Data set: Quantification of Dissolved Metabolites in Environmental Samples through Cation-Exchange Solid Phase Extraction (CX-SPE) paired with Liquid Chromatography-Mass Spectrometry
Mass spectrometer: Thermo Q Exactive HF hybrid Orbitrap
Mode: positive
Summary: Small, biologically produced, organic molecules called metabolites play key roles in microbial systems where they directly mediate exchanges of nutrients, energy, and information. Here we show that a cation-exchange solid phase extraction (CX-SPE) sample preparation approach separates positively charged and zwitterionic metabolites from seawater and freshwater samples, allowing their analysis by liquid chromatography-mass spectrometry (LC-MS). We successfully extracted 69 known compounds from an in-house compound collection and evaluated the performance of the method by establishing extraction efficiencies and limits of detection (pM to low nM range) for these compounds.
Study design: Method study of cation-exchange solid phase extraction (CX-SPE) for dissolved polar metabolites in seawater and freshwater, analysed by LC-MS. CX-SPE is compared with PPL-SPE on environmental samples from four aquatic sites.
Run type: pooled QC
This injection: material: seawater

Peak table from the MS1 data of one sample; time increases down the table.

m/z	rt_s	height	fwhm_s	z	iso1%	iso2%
240.919	733	4.0e4	91	-	-	-
199.991	733	2.2e4	16	-	-	-
338.870	733	2.2e4	108	-	-	-
347.139	733	1.6e4	9	-	-	-
478.865	733	1.5e4	16	-	-	-
121.966	733	1.4e4	22	-	-	-
391.961	733	1.3e4	22	-	-	-
268.893	733	1.3e4	40	-	-	-
400.888	734	6.8e4	107	1	25	-
178.009	734	2.6e4	17	-	-	-
214.127	734	1.4e4	23	-	-	-
218.936	735	8.8e4	121	-	-	-
201.033	735	2.8e4	11	-	-	-
438.830	736	1.4e4	26	-	-	-
164.107	736	1.4e4	44	-	-	-
88.022	736	1.3e4	31	-	-	-
224.100	738	2.5e4	151	-	-	-
121.076	738	1.4e4	56	-	-	-
107.967	740	1.6e4	53	-	-	-
112.062	742	7.0e4	14	-	-	-
367.992	742	1.9e4	9	-	-	-
84.081	742	1.9e4	32	-	-	-
120.081	742	1.6e4	34	-	-	-
96.056	743	5.5e4	19	-	-	-
157.134	743	1.9e4	121	-	-	-
241.031	744	2.5e4	14	-	-	-
273.119	744	1.9e4	12	-	-	-
144.081	744	1.6e4	20	-	-	-
181.170	744	1.5e4	14	-	-	-
85.051	744	1.5e4	9	-	-	-
346.010	745	9.6e4	12	1	13	-
588.250	745	1.4e4	8	-	-	-
352.260	745	1.3e4	33	-	-	-
317.056	747	8.3e4	11	-	-	-
198.037	747	3.0e4	12	-	-	-
339.038	747	1.7e4	8	-	-	-
389.973	747	1.7e4	9	-	-	-
135.067	747	1.4e4	8	-	-	-
262.901	748	1.8e4	74	-	-	-
108.081	748	1.5e4	120	-	-	-
176.055	749	3.0e4	11	-	-	-
322.868	749	2.6e4	90	-	-	-
397.974	749	1.9e4	21	-	-	-
356.009	749	1.7e4	15	-	-	-
150.113	749	1.3e4	11	-	-	-
354.012	749	3.8e4	14	-	-	-
560.079	749	2.4e4	13	-	-	-
317.997	749	1.5e4	44	-	-	-
203.956	749	1.4e4	23	-	-	-
280.900	749	1.3e4	5	-	-	-
98.985	751	2.8e4	36	-	-	-
332.869	751	1.5e4	46	-	-	-
285.229	753	1.4e4	48	-	-	-
173.021	753	1.3e4	10	-	-	-
369.101	754	1.5e4	18	-	-	-
130.958	755	2.1e4	41	-	-	-
522.203	755	1.5e4	21	-	-	-
217.107	755	1.3e4	8	-	-	-
87.045	758	9.6e4	15	-	-	-
173.071	758	1.6e4	152	-	-	-
118.117	758	1.3e4	9	-	-	-
376.143	760	8.5e4	12	-	-	-
371.187	760	8.1e4	11	-	-	-
435.105	760	5.5e4	12	-	-	-
483.110	760	5.1e4	12	-	-	-
461.129	760	4.6e4	11	-	-	-
393.120	760	2.8e4	11	-	-	-
349.018	760	2.7e4	13	-	-	-
337.154	760	2.1e4	10	-	-	-
457.087	760	1.9e4	9	-	-	-
379.150	760	1.8e4	8	-	-	-
437.102	760	1.8e4	10	-	-	-
180.102	760	1.5e4	34	-	-	-
505.092	760	1.4e4	9	-	-	-
588.232	762	3.4e4	11	-	-	-
398.125	762	2.3e4	17	-	-	-
369.101	762	1.4e4	12	-	-	-
82.049	762	1.3e4	47	-	-	-
587.249	763	3.5e4	63	-	-	-
374.195	763	1.3e4	8	-	-	-
209.154	764	1.5e4	26	-	-	-
252.048	764	1.4e4	9	-	-	-
167.154	764	1.3e4	22	-	-	-
366.109	764	1.3e4	19	-	-	-
334.962	765	1.9e4	11	-	-	-
296.045	765	1.7e4	8	-	-	-
527.158	765	1.4e4	22	-	-	-
400.093	766	2.5e4	10	-	-	-
204.979	766	2.1e4	9	-	-	-
164.107	766	1.4e4	28	-	-	-
294.969	767	4.2e4	13	-	-	-
396.068	767	2.0e4	9	-	-	-
131.163	767	1.4e4	16	-	-	-
150.091	767	1.3e4	24	-	-	-
228.998	768	8.4e4	12	-	-	-
127.025	768	4.0e4	12	-	-	-
290.944	768	3.2e4	13	-	-	-
378.111	768	3.0e4	10	-	-	-
246.964	768	2.4e4	12	-	-	-
374.086	768	2.4e4	10	-	-	-
242.939	768	2.2e4	11	-	-	-
329.014	768	2.0e4	8	-	-	-
678.997	768	1.4e4	48	-	-	-
162.998	769	7.8e4	12	-	-	-
106.053	769	4.2e4	217	-	-	-
350.995	769	2.0e4	7	-	-	-
330.936	769	1.8e4	10	-	-	-
286.956	769	1.6e4	8	-	-	-
216.995	770	7.9e4	13	-	-	-
224.972	770	6.0e4	13	-	-	-
170.012	770	3.1e4	12	-	-	-
608.089	770	2.3e4	12	-	-	-
213.976	770	2.0e4	12	-	-	-
307.032	770	1.7e4	5	-	-	-
114.103	770	1.4e4	11	-	-	-
172.024	770	1.3e4	5	-	-	-
238.977	771	4.1e4	11	-	-	-
139.098	771	1.4e4	26	-	-	-
195.013	771	1.4e4	5	-	-	-
587.751	772	2.3e4	89	-	-	-
278.969	772	1.8e4	8	-	-	-
67.030	774	1.5e4	68	-	-	-
294.952	775	6.8e4	258	-	-	-
223.075	775	2.5e4	14	-	-	-
130.098	775	1.8e4	12	-	-	-
397.974	776	1.6e4	40	-	-	-
378.863	776	1.5e4	82	-	-	-
276.895	777	1.8e4	85	-	-	-
168.029	779	5.8e4	27	-	-	-
250.178	779	1.4e4	28	-	-	-
279.903	779	1.4e4	60	-	-	-
340.042	782	2.0e4	95	-	-	-
162.103	782	1.5e4	65	-	-	-
262.900	783	1.9e4	80	-	-	-
190.993	783	1.4e4	11	-	-	-
116.002	783	1.3e4	15	-	-	-
252.025	785	4.1e4	270	-	-	-
369.101	785	1.4e4	14	-	-	-
296.053	786	6.2e4	223	-	-	-
107.967	786	1.4e4	56	-	-	-
146.926	787	2.2e4	123	-	-	-
217.089	787	1.8e4	65	-	-	-
398.841	787	1.6e4	34	-	-	-
338.870	787	1.5e4	38	-	-	-
167.093	788	1.8e4	153	-	-	-
229.199	788	1.4e4	6	-	-	-
292.876	790	5.7e4	87	-	-	-
402.017	790	2.8e4	90	-	-	-
357.990	790	1.6e4	85	-	-	-
141.102	790	1.5e4	63	-	-	-
362.024	791	5.2e4	92	-	-	-
193.002	791	4.4e4	187	-	-	-
294.874	791	1.6e4	89	-	-	-
464.883	791	1.6e4	50	-	-	-
137.082	791	1.5e4	21	-	-	-
152.071	791	1.4e4	11	-	-	-
102.075	791	1.4e4	19	-	-	-
89.060	791	1.3e4	18	-	-	-
424.865	793	1.5e4	30	-	-	-
446.846	793	1.4e4	17	-	-	-
181.034	794	9.3e4	301	-	-	-
139.988	794	6.2e4	182	-	-	-
114.103	794	2.5e4	7	-	-	-
216.096	794	1.6e4	24	-	-	-
130.098	794	1.6e4	9	-	-	-
152.118	794	1.5e4	7	-	-	-
116.082	794	1.4e4	10	-	-	-
139.098	794	1.4e4	12	-	-	-
137.107	794	1.4e4	73	-	-	-
96.958	795	2.4e4	180	-	-	-
189.114	795	1.6e4	57	-	-	-
105.045	796	6.6e4	13	-	-	-
230.248	796	1.4e4	16	-	-	-
78.956	797	4.9e4	252	-	-	-
120.941	797	1.9e4	146	-	-	-
329.280	798	1.6e4	153	-	-	-
113.060	799	1.7e4	221	-	-	-
131.070	800	3.3e4	20	-	-	-
240.967	801	1.5e4	21	-	-	-
186.953	804	1.8e4	171	-	-	-
430.023	805	1.5e4	43	-	-	-
226.905	806	2.9e4	99	-	-	-
194.093	807	1.3e4	17	-	-	-
129.957	809	3.3e4	120	-	-	-
144.113	810	2.5e4	53	-	-	-
401.888	811	1.6e4	38	-	-	-
286.860	811	1.4e4	12	-	-	-
137.082	812	1.7e4	35	-	-	-
178.993	813	3.3e4	28	-	-	-
384.221	813	1.6e4	73	-	-	-
103.051	813	1.6e4	9	-	-	-
105.045	813	6.4e4	11	-	-	-
200.975	813	3.1e4	29	-	-	-
179.093	813	1.3e4	14	-	-	-
156.991	814	8.2e4	13	-	-	-
113.108	814	6.9e4	4	-	-	-
102.067	814	6.4e4	11	-	-	-
158.986	814	3.7e4	10	-	-	-
130.098	814	3.2e4	9	-	-	-
116.082	814	2.9e4	7	-	-	-
114.103	814	2.8e4	10	-	-	-
141.984	814	2.4e4	182	-	-	-
99.067	814	2.2e4	6	-	-	-
145.097	814	2.0e4	70	-	-	-
139.098	814	1.9e4	18	-	-	-
170.093	814	1.8e4	9	-	-	-
89.035	814	1.6e4	7	-	-	-
123.067	814	1.5e4	7	-	-	-
127.050	814	1.4e4	22	-	-	-
291.130	817	3.7e4	12	-	-	-
329.085	817	1.7e4	8	-	-	-
526.884	817	1.4e4	40	-	-	-
214.984	819	2.5e4	178	-	-	-
184.920	823	2.7e4	109	-	-	-
540.211	823	1.8e4	88	-	-	-
167.154	823	1.3e4	17	-	-	-
102.034	824	1.7e4	88	-	-	-
318.901	824	3.9e4	87	-	-	-
178.986	825	3.6e4	181	-	-	-
152.047	825	1.4e4	13	-	-	-
86.072	826	1.6e4	95	-	-	-
158.081	826	1.4e4	26	-	-	-
105.045	827	6.2e4	17	-	-	-
405.010	827	1.6e4	12	-	-	-
162.103	827	1.3e4	41	-	-	-
332.869	828	2.2e4	88	-	-	-
164.971	828	2.1e4	105	-	-	-
165.991	829	1.4e4	154	-	-	-
584.089	830	2.1e4	12	-	-	-
119.082	830	1.4e4	5	-	-	-
305.048	832	2.3e4	13	-	-	-
203.956	833	2.1e4	97	-	-	-
207.018	834	4.9e4	186	-	-	-
164.107	834	1.5e4	85	-	-	-
446.846	834	1.5e4	54	-	-	-
232.912	834	1.8e4	155	-	-	-
355.935	834	1.4e4	34	-	-	-
160.902	834	1.4e4	82	-	-	-
149.060	836	1.4e4	97	-	-	-
250.892	837	4.7e4	95	-	-	-
246.965	837	2.3e4	15	-	-	-
136.950	837	1.4e4	90	-	-	-
186.912	838	3.5e4	91	-	-	-
222.950	838	1.8e4	158	-	-	-
164.930	838	1.8e4	53	-	-	-
364.065	838	1.7e4	13	-	-	-
268.947	838	1.7e4	13	-	-	-
334.945	838	1.4e4	26	-	-	-
92.071	839	3.3e4	236	-	-	-
202.934	839	3.1e4	92	-	-	-
189.114	839	1.7e4	8	-	-	-
230.917	842	4.3e4	151	-	-	-
209.013	842	2.0e4	176	-	-	-
380.900	842	1.8e4	89	-	-	-
304.900	842	1.7e4	56	-	-	-
296.918	843	3.6e4	92	-	-	-
212.936	843	1.3e4	19	-	-	-
268.894	844	2.3e4	92	-	-	-
105.045	845	6.2e4	6	-	-	-
340.882	845	5.7e4	89	-	-	-
402.883	845	2.7e4	88	-	-	-
208.934	846	3.5e4	116	-	-	-
162.929	846	3.1e4	119	-	-	-
126.078	846	2.6e4	70	-	-	-
97.051	846	1.3e4	8	-	-	-
180.982	847	1.5e4	147	-	-	-
120.081	847	1.4e4	11	-	-	-
202.922	848	4.7e4	96	-	-	-
290.884	849	3.1e4	87	-	-	-
424.865	850	1.7e4	45	-	-	-
344.892	850	1.5e4	89	-	-	-
318.301	851	1.4e4	10	-	-	-
322.911	852	2.8e4	112	-	-	-
380.875	852	2.4e4	92	-	-	-
422.869	852	2.4e4	84	-	-	-
213.094	852	2.1e4	7	-	-	-
317.997	852	1.7e4	90	-	-	-
401.888	852	1.5e4	45	-	-	-
210.930	852	1.5e4	105	-	-	-
89.060	852	1.4e4	38	-	-	-
200.968	853	2.0e4	171	-	-	-
356.856	854	1.6e4	51	-	-	-
464.883	854	1.4e4	18	-	-	-
139.075	854	1.3e4	23	-	-	-
286.859	855	1.6e4	66	-	-	-
360.868	856	1.5e4	33	-	-	-
140.986	857	8.9e4	76	-	-	-
194.997	857	2.1e4	178	-	-	-
194.988	858	1.7e4	23	-	-	-
376.008	860	1.8e4	46	-	-	-
216.970	860	1.3e4	21	-	-	-
232.926	861	2.5e4	11	-	-	-
77.039	861	1.3e4	20	-	-	-
105.045	862	6.2e4	15	-	-	-
326.906	862	2.8e4	15	-	-	-
167.997	862	1.5e4	27	-	-	-
399.347	862	1.4e4	97	-	-	-
150.113	862	1.4e4	93	-	-	-
480.035	863	2.0e4	16	-	-	-
254.980	863	1.7e4	49	-	-	-
141.102	863	1.4e4	106	-	-	-
374.912	864	5.0e4	13	-	-	-
309.974	864	3.9e4	14	-	-	-
324.913	864	1.9e4	12	-	-	-
414.904	864	1.8e4	14	-	-	-
306.921	864	1.5e4	11	-	-	-
232.998	864	1.5e4	35	-	-	-
302.306	864	1.4e4	20	-	-	-
304.924	865	4.3e4	14	-	-	-
262.939	865	3.6e4	13	-	-	-
284.921	865	3.4e4	14	-	-	-
352.929	865	2.3e4	14	-	-	-
276.962	865	1.7e4	41	-	-	-
465.986	865	1.6e4	8	-	-	-
486.915	865	1.5e4	6	-	-	-
470.941	866	1.0e5	10	1	16	-
366.914	866	8.0e4	14	-	-	-
458.053	866	5.7e4	15	-	-	-
388.896	866	4.5e4	16	-	-	-
286.957	866	4.5e4	13	-	-	-
250.025	866	2.5e4	43	-	-	-
364.935	866	2.4e4	14	-	-	-
448.959	866	2.1e4	10	-	-	-
492.923	866	2.1e4	9	-	-	-
414.930	866	1.7e4	13	-	-	-
369.101	866	1.5e4	9	-	-	-
147.055	866	1.4e4	22	-	-	-
524.904	866	1.3e4	10	-	-	-
88.022	867	1.3e4	107	-	-	-
115.964	870	3.4e4	35	-	-	-
145.097	870	1.4e4	80	-	-	-
137.082	870	1.3e4	28	-	-	-
105.045	871	5.9e4	24	-	-	-
358.942	871	2.4e4	8	-	-	-
380.924	872	2.7e4	9	-	-	-
209.154	872	1.6e4	228	-	-	-
181.170	873	1.4e4	119	-	-	-
244.933	875	1.4e4	55	-	-	-
196.941	876	6.4e4	16	-	-	-
368.037	876	1.6e4	10	-	-	-
262.913	877	3.5e4	14	-	-	-
360.868	877	1.7e4	16	-	-	-
134.967	878	5.9e4	18	-	-	-
346.055	878	2.6e4	17	-	-	-
302.905	878	2.1e4	13	-	-	-
172.923	878	1.9e4	10	-	-	-
268.926	878	1.6e4	9	-	-	-
376.849	878	1.4e4	12	-	-	-
67.030	879	1.4e4	39	-	-	-
406.204	879	1.3e4	9	-	-	-
298.880	880	4.5e4	16	-	-	-
376.008	880	3.4e4	19	-	-	-
613.160	881	1.5e4	15	-	-	-
270.885	883	7.3e4	20	-	-	-
310.878	883	4.1e4	18	-	-	-
338.872	883	1.8e4	15	-	-	-
276.898	884	6.8e4	15	-	-	-
220.887	884	2.7e4	19	-	-	-
102.034	884	2.1e4	51	-	-	-
418.829	884	1.8e4	11	-	-	-
442.860	884	1.7e4	15	-	-	-
90.056	884	1.3e4	21	-	-	-
396.847	885	2.9e4	12	-	-	-
495.958	885	2.4e4	11	-	-	-
222.879	885	2.4e4	19	-	-	-
420.877	885	2.0e4	12	-	-	-
384.221	885	1.4e4	29	-	-	-
300.844	886	3.9e4	14	-	-	-
346.844	886	3.4e4	13	-	-	-
322.826	886	2.4e4	13	-	-	-
448.783	886	1.9e4	10	-	-	-
458.835	886	1.5e4	11	-	-	-
355.935	886	1.4e4	52	-	-	-
440.811	886	1.3e4	6	-	-	-
191.018	886	1.3e4	15	-	-	-
180.895	887	8.4e4	18	-	-	-
205.947	887	2.1e4	16	-	-	-
482.797	887	1.6e4	9	-	-	-
124.040	887	1.6e4	64	-	-	-
412.816	887	1.5e4	10	-	-	-
156.102	887	1.4e4	51	-	-	-
362.848	888	1.8e4	12	-	-	-
498.855	888	1.5e4	10	-	-	-
342.901	888	1.4e4	14	-	-	-
426.801	889	4.4e4	10	-	-	-
691.103	889	3.5e4	13	-	-	-
546.751	889	2.0e4	9	-	-	-
190.108	889	1.5e4	88	-	-	-
313.997	890	2.3e4	31	-	-	-
615.907	890	1.6e4	8	-	-	-
116.002	890	1.4e4	85	-	-	-
127.062	890	1.3e4	16	-	-	-
264.884	891	6.9e4	23	-	-	-
593.925	891	4.9e4	21	-	-	-
207.109	891	3.6e4	11	-	-	-
424.848	891	1.6e4	10	-	-	-
340.866	892	7.5e4	24	-	-	-
296.045	892	5.9e4	19	-	-	-
184.949	892	5.2e4	9	-	-	-
304.899	892	2.9e4	11	-	-	-
